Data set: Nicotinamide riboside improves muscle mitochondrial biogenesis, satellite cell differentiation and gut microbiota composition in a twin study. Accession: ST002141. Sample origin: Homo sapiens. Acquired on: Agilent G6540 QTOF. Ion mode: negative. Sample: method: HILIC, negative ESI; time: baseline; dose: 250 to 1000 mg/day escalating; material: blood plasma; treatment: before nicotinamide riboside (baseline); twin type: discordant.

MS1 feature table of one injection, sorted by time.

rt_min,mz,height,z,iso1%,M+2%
3.43,476.995,1.1e3,-,-,-
3.43,370.997,1.1e3,-,-,-
3.43,704.355,1.0e3,-,-,-
3.43,719.000,1.0e3,-,-,-
3.43,278.991,1.0e3,-,-,-
3.43,554.491,9.7e2,-,-,-
3.43,648.995,9.5e2,-,-,-
3.43,865.005,9.3e2,-,-,-
3.44,406.994,1.3e3,-,-,-
3.44,500.999,1.3e3,-,-,-
3.44,162.839,1.3e3,-,-,-
3.44,404.996,1.3e3,-,-,-
3.44,556.493,1.2e3,2,87,-
3.44,551.002,1.2e3,-,-,-
3.44,612.999,1.1e3,-,-,-
3.44,737.001,1.1e3,-,-,-
3.44,607.001,1.1e3,-,-,-
3.44,769.007,9.9e2,-,-,-
3.45,360.993,1.3e3,-,-,-
3.45,392.989,1.2e3,-,-,-
3.45,336.992,1.2e3,-,-,-
3.45,803.008,1.1e3,-,-,-
3.45,672.999,1.1e3,-,-,-
3.45,1002.072,9.6e2,-,-,-
3.46,558.996,1.4e3,-,-,-
3.46,713.002,1.2e3,-,-,-
3.46,484.995,1.2e3,-,-,-
3.46,642.998,1.1e3,-,-,-
3.46,765.004,1.1e3,-,-,-
3.46,699.001,1.1e3,-,-,-
3.46,461.001,1.1e3,-,-,-
3.46,298.996,1.0e3,-,-,-
3.46,362.997,9.9e2,-,-,-
3.46,755.003,9.5e2,-,-,-
3.46,759.006,9.4e2,-,-,-
3.46,823.007,9.4e2,-,-,-
3.46,136.863,9.3e2,-,-,-
3.47,338.995,1.4e3,-,-,-
3.47,694.999,1.3e3,-,-,-
3.47,366.997,1.3e3,-,-,-
3.47,470.998,1.1e3,-,-,-
3.47,563.004,1.1e3,-,-,-
3.47,638.998,1.0e3,-,-,-
3.47,742.997,9.7e2,-,-,-
3.47,609.003,9.6e2,-,-,-
3.48,514.998,1.4e3,-,-,-
3.48,518.991,1.3e3,-,-,-
3.48,474.993,1.2e3,-,-,-
3.48,729.003,1.2e3,-,-,-
3.48,567.001,1.2e3,-,-,-
3.48,402.993,1.1e3,-,-,-
3.48,288.994,1.0e3,-,-,-
3.48,645.002,9.8e2,-,-,-
3.49,364.993,1.1e3,-,-,-
3.49,739.001,1.1e3,-,-,-
3.49,691.000,9.8e2,-,-,-
3.49,259.000,9.6e2,-,-,-
3.49,957.003,9.2e2,-,-,-
3.50,481.006,1.1e3,-,-,-
3.50,543.000,1.1e3,-,-,-
3.50,584.994,9.5e2,-,-,-
3.50,749.002,9.3e2,-,-,-
3.50,709.000,9.2e2,-,-,-
3.51,502.997,1.4e3,-,-,-
3.51,526.996,1.3e3,-,-,-
3.51,486.991,1.2e3,-,-,-
3.51,236.979,1.1e3,-,-,-
3.52,388.997,1.1e3,-,-,-
3.52,763.001,1.0e3,-,-,-
3.52,362.989,1.0e3,-,-,-
3.52,747.008,9.4e2,-,-,-
3.53,434.994,1.4e3,-,-,-
3.53,296.997,1.3e3,-,-,-
3.53,633.004,1.2e3,-,-,-
3.53,372.992,1.1e3,-,-,-
3.53,727.009,9.8e2,-,-,-
3.54,454.997,1.4e3,-,-,-
3.54,651.004,1.0e3,-,-,-
3.54,757.007,9.8e2,-,-,-
3.56,372.997,1.3e3,-,-,-
3.56,400.996,1.3e3,-,-,-
3.56,254.990,1.1e3,-,-,-
3.56,837.002,9.7e2,-,-,-
3.56,833.003,9.6e2,-,-,-
3.56,317.000,9.4e2,-,-,-
3.56,370.999,9.2e2,-,-,-
3.57,284.996,1.2e3,-,-,-
3.57,689.000,1.0e3,-,-,-
3.57,847.007,1.0e3,-,-,-
3.58,546.998,1.2e3,-,-,-
3.58,404.999,1.1e3,-,-,-
3.58,805.006,1.1e3,-,-,-
3.58,524.992,1.0e3,-,-,-
3.58,252.992,9.2e2,-,-,-
3.60,228.992,1.2e3,-,-,-
3.60,540.995,1.2e3,-,-,-
3.60,339.001,1.1e3,-,-,-
3.60,439.000,1.1e3,-,-,-
3.60,392.986,1.0e3,-,-,-
3.60,662.995,1.0e3,-,-,-
